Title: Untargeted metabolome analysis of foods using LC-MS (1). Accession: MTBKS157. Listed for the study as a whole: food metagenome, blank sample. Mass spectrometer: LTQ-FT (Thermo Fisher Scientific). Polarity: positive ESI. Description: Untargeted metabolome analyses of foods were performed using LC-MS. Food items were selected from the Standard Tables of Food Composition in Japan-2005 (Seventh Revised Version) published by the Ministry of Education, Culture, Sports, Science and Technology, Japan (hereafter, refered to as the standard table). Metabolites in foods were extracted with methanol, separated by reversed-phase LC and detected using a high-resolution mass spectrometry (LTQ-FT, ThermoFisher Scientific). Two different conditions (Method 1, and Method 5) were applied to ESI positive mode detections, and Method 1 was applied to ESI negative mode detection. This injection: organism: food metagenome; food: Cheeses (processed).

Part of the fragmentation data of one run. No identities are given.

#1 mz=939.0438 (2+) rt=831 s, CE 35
585.323 : 217
815.340 : 146
824.472 : 393
857.685 : 212
858.722 : 179
865.003 : 246
874.002 : 999
874.798 : 238
921.548 : 147
922.305 : 374
930.440 : 462
1020.511 : 247
1021.720 : 151
1292.863 : 372
1293.853 : 326
1358.849 : 150
1359.772 : 159
1495.768 : 172
1496.848 : 293
1624.063 : 190
1625.093 : 161
1824.459 : 192

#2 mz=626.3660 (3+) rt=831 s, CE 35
550.079 : 208
573.586 : 45
577.279 : 89
583.155 : 999
585.500 : 37
647.220 : 101
824.355 : 108
825.284 : 37

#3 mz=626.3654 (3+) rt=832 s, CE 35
550.047 : 179
573.599 : 60
577.202 : 95
583.077 : 999
585.455 : 44
647.235 : 160
824.275 : 96
873.778 : 36

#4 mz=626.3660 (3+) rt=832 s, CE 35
549.921 : 223
573.635 : 89
577.200 : 103
582.997 : 999
647.174 : 114
680.133 : 32
824.089 : 96
824.712 : 63
874.219 : 31

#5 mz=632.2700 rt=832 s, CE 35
240.210 : 32
246.835 : 52
264.049 : 59
369.204 : 234
375.259 : 50
392.261 : 84
437.734 : 34
449.297 : 31
465.275 : 216
466.311 : 63
483.392 : 400
486.166 : 52
501.321 : 83
538.697 : 48
539.440 : 52
549.349 : 68
567.331 : 39
587.591 : 45
596.733 : 45
597.539 : 145
614.481 : 455
615.454 : 999

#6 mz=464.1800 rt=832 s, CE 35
226.065 : 76
227.141 : 88
244.101 : 650
297.098 : 139
315.093 : 999
429.194 : 87
446.034 : 287
447.254 : 86
454.234 : 47
454.852 : 36

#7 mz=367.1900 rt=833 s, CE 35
154.974 : 64
350.185 : 999

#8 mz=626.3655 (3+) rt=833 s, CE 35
550.056 : 171
573.747 : 80
577.471 : 86
583.062 : 999
614.810 : 47
647.048 : 94
647.675 : 59
824.132 : 61
824.814 : 77
874.018 : 35

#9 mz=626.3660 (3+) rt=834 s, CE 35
550.018 : 173
573.575 : 78
577.255 : 95
583.007 : 999
647.189 : 127
824.367 : 186
873.813 : 32

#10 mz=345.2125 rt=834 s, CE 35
133.007 : 191
133.944 : 62
184.994 : 104
186.023 : 126
212.970 : 743
214.036 : 999
328.287 : 54

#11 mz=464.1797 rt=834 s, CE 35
225.998 : 54
227.030 : 66
244.005 : 757
286.965 : 51
297.080 : 109
315.095 : 999
377.844 : 32
446.123 : 188
447.175 : 100
452.170 : 30

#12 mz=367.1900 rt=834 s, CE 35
155.021 : 81
350.215 : 999

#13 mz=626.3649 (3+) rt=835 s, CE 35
549.990 : 302
567.936 : 32
573.705 : 93
577.026 : 64
583.012 : 999
585.358 : 36
614.727 : 46
647.259 : 146
759.818 : 31
824.314 : 133
873.641 : 36

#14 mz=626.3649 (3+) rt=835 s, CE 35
549.964 : 181
573.741 : 79
577.273 : 96
583.084 : 999
647.252 : 130
680.345 : 30
824.346 : 126

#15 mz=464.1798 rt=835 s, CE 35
225.995 : 72
227.120 : 64
244.107 : 684
286.855 : 31
297.161 : 124
315.076 : 999
429.325 : 49
446.076 : 204
447.227 : 95

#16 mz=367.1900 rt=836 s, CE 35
155.028 : 81
350.213 : 999

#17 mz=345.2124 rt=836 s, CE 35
133.028 : 228
134.078 : 56
185.090 : 119
186.121 : 122
213.055 : 999
214.132 : 795
328.240 : 41

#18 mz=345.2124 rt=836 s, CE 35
133.013 : 247
134.035 : 63
185.003 : 146
186.132 : 112
213.019 : 949
214.116 : 999
328.179 : 40

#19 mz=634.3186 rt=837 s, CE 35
260.139 : 170
261.053 : 96
278.171 : 160
339.307 : 58
357.311 : 102
406.234 : 388
428.280 : 142
434.311 : 67
467.426 : 302
468.414 : 119
485.317 : 999
511.293 : 80
519.312 : 521
529.272 : 238
536.375 : 71
557.453 : 58
585.159 : 87
590.149 : 105
598.400 : 120
599.450 : 144
616.410 : 303
617.357 : 324

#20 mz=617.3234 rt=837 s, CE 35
288.276 : 134
304.208 : 103
417.282 : 999
469.295 : 45
486.262 : 88
504.376 : 461
582.365 : 64
598.630 : 33
599.482 : 88
600.399 : 149

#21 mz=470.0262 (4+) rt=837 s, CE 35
412.661 : 107
430.362 : 66
437.397 : 268
549.932 : 561
582.928 : 999

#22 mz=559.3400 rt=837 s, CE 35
213.079 : 54
345.194 : 999
372.240 : 33
407.435 : 43
427.512 : 44
430.297 : 141
491.739 : 58
495.473 : 31
499.327 : 38
510.413 : 61
513.510 : 63
540.607 : 31
541.375 : 66

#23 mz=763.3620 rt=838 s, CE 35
278.049 : 33
358.140 : 56
370.421 : 37
406.368 : 54
450.402 : 34
467.376 : 49
468.330 : 61
485.418 : 132
486.294 : 43
519.377 : 207
535.234 : 55
578.295 : 31
596.459 : 237
599.443 : 93
614.516 : 217
616.429 : 87
648.410 : 127
665.183 : 34
728.376 : 46
745.445 : 999
746.489 : 97

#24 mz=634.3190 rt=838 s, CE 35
260.087 : 113
261.057 : 103
278.212 : 180
329.231 : 86
339.229 : 82
357.257 : 180
370.334 : 47
406.228 : 497
428.297 : 207
467.370 : 242
468.373 : 178
485.427 : 999
511.257 : 101
519.456 : 572
529.313 : 248
585.446 : 62
590.311 : 52
598.403 : 145
599.439 : 156
615.707 : 47
616.432 : 299
617.445 : 307

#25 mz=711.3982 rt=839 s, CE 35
350.224 : 123
367.230 : 999
613.198 : 33
693.344 : 42

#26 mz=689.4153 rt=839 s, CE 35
212.978 : 98
245.183 : 121
345.221 : 999
426.131 : 52
427.480 : 55
444.304 : 111
445.283 : 93
472.331 : 224
489.311 : 57
497.279 : 53
509.260 : 50
515.366 : 72
557.780 : 89
560.018 : 48
573.354 : 160
590.944 : 56
629.330 : 71
631.005 : 46
644.718 : 80
645.428 : 54
653.360 : 59
671.246 : 427

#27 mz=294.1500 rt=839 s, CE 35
276.125 : 999
277.205 : 90

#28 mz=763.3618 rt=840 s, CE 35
278.143 : 41
358.130 : 64
389.232 : 41
406.218 : 50
467.521 : 37
468.310 : 63
485.374 : 123
486.328 : 49
519.484 : 218
535.428 : 101
578.329 : 51
596.434 : 264
599.534 : 105
614.507 : 236
616.474 : 70
648.395 : 161
665.413 : 34
745.422 : 999
746.482 : 105

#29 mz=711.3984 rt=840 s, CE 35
350.227 : 93
367.278 : 999
469.322 : 34
613.319 : 31

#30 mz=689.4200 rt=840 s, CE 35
245.174 : 185
325.248 : 60
332.119 : 70
345.219 : 999
391.396 : 117
445.282 : 191
447.304 : 46
455.084 : 44
472.383 : 147
474.971 : 59
489.223 : 59
509.361 : 65
547.121 : 44
555.363 : 97
573.432 : 447
587.879 : 54
623.851 : 49
624.721 : 83
629.307 : 84
650.311 : 173
671.499 : 286
681.283 : 80

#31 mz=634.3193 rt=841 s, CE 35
260.140 : 142
261.149 : 93
278.060 : 86
339.274 : 103
357.274 : 164
406.338 : 441
428.203 : 154
467.288 : 242
468.408 : 177
484.763 : 86
485.380 : 999
503.444 : 43
511.213 : 132
519.388 : 582
529.407 : 201
551.472 : 52
557.809 : 44
598.399 : 164
599.391 : 115
615.514 : 60
616.407 : 180
617.388 : 343

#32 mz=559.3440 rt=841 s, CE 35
213.028 : 77
345.254 : 999
430.417 : 59
447.063 : 30
468.673 : 42
471.066 : 35
474.435 : 36
491.939 : 62
540.268 : 41
541.380 : 144
549.393 : 51

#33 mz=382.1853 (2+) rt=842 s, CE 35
201.066 : 56
228.943 : 87
278.161 : 75
312.177 : 33
326.050 : 59
339.973 : 175
364.512 : 124
373.244 : 999
389.254 : 70
406.291 : 225
468.197 : 42
535.419 : 207
596.336 : 129
616.346 : 75

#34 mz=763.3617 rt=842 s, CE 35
358.256 : 60
370.360 : 37
389.278 : 35
406.385 : 43
407.298 : 41
467.465 : 44
468.268 : 45
485.402 : 125
486.299 : 44
519.389 : 235
535.354 : 70
596.542 : 227
598.473 : 46
599.435 : 122
614.474 : 198
616.497 : 99
634.277 : 32
648.423 : 102
665.295 : 45
728.508 : 48
745.417 : 999
746.402 : 114

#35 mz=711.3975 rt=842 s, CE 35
350.205 : 126
367.261 : 999

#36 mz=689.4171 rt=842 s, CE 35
213.104 : 129
245.144 : 89
345.159 : 999
429.004 : 42
445.071 : 54
472.366 : 90
473.536 : 33
489.016 : 48
509.417 : 57
542.410 : 54
573.255 : 156
591.419 : 44
645.227 : 37
670.609 : 73
671.422 : 210

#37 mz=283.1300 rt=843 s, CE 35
182.076 : 982
237.095 : 376
265.046 : 999

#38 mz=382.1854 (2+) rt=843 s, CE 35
201.149 : 70
229.028 : 102
278.230 : 54
312.131 : 63
326.142 : 64
340.009 : 201
364.399 : 112
373.218 : 999
389.222 : 80
406.230 : 256
468.241 : 41
535.368 : 280
596.400 : 126
616.296 : 94

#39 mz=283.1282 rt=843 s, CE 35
182.031 : 999
237.108 : 463
265.090 : 968

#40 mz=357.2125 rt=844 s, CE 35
130.032 : 67
147.016 : 199
183.069 : 120
211.064 : 398
244.172 : 999
339.781 : 51

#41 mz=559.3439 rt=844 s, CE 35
213.097 : 59
345.246 : 999
430.283 : 39
513.120 : 41
541.378 : 49
542.397 : 32

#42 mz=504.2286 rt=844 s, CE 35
146.955 : 127
245.045 : 255
260.197 : 722
329.407 : 36
330.097 : 73
353.248 : 46
358.114 : 999
407.700 : 36
468.390 : 81
469.297 : 58
485.664 : 57
486.278 : 387
487.314 : 64
495.162 : 42

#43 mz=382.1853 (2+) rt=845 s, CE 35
201.127 : 82
228.978 : 90
278.157 : 57
312.142 : 63
326.060 : 51
340.093 : 209
364.422 : 127
373.251 : 999
389.210 : 80
406.361 : 237
468.300 : 34
535.322 : 282
596.401 : 127
616.313 : 79

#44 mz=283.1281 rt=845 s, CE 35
165.026 : 37
182.010 : 969
237.099 : 413
265.086 : 999

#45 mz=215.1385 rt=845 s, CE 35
115.945 : 999

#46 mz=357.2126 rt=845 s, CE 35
129.923 : 87
147.069 : 213
183.037 : 102
211.085 : 424
244.178 : 999
340.246 : 92

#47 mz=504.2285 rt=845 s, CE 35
147.069 : 112
245.057 : 309
260.193 : 767
329.935 : 82
340.195 : 50
358.194 : 999
468.279 : 59
469.239 : 78
486.333 : 420
487.239 : 44
495.079 : 35

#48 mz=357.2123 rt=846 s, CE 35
129.925 : 72
146.954 : 213
183.067 : 108
211.089 : 427
244.122 : 999
340.277 : 80

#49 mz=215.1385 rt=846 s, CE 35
115.926 : 999

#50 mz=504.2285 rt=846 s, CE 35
147.017 : 78
243.061 : 33
244.980 : 349
260.139 : 696
329.819 : 60
358.094 : 999
468.243 : 84
469.213 : 48
486.218 : 374
487.216 : 56

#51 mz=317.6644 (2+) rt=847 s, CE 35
150.033 : 40
201.171 : 241
228.992 : 541
294.636 : 118
308.953 : 326
389.348 : 30
406.277 : 999
485.357 : 134

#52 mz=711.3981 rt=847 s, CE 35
350.204 : 87
367.261 : 999
368.276 : 71

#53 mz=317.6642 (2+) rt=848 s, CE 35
201.135 : 241
229.088 : 475
270.887 : 42
293.639 : 36
294.815 : 142
300.130 : 46
308.962 : 379
389.289 : 53
406.256 : 999
485.450 : 119

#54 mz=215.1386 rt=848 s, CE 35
116.002 : 999

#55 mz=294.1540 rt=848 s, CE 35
146.962 : 63
276.152 : 999
277.102 : 227

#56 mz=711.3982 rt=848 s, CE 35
350.349 : 92
367.255 : 999
368.335 : 70

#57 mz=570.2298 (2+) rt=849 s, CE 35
486.932 : 35
512.497 : 155
521.479 : 999
561.532 : 109

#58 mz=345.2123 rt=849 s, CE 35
132.945 : 171
185.076 : 137
213.010 : 999

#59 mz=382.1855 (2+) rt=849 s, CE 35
201.108 : 69
229.058 : 63
278.053 : 33
312.125 : 51
326.187 : 38
340.019 : 149
364.413 : 87
373.309 : 999
389.244 : 49
406.253 : 181
407.289 : 32
535.319 : 239
536.397 : 46
596.332 : 92
616.283 : 88

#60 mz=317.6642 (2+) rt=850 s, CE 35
201.051 : 221
229.006 : 469
270.797 : 39
294.679 : 180
308.927 : 282
406.319 : 999
485.440 : 138

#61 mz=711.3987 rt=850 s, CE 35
350.336 : 72
367.274 : 999
368.358 : 236

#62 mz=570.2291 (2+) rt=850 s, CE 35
452.361 : 36
486.899 : 33
512.404 : 81
513.052 : 51
521.534 : 999
561.400 : 140

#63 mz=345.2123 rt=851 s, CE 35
133.026 : 166
185.035 : 127
213.013 : 999
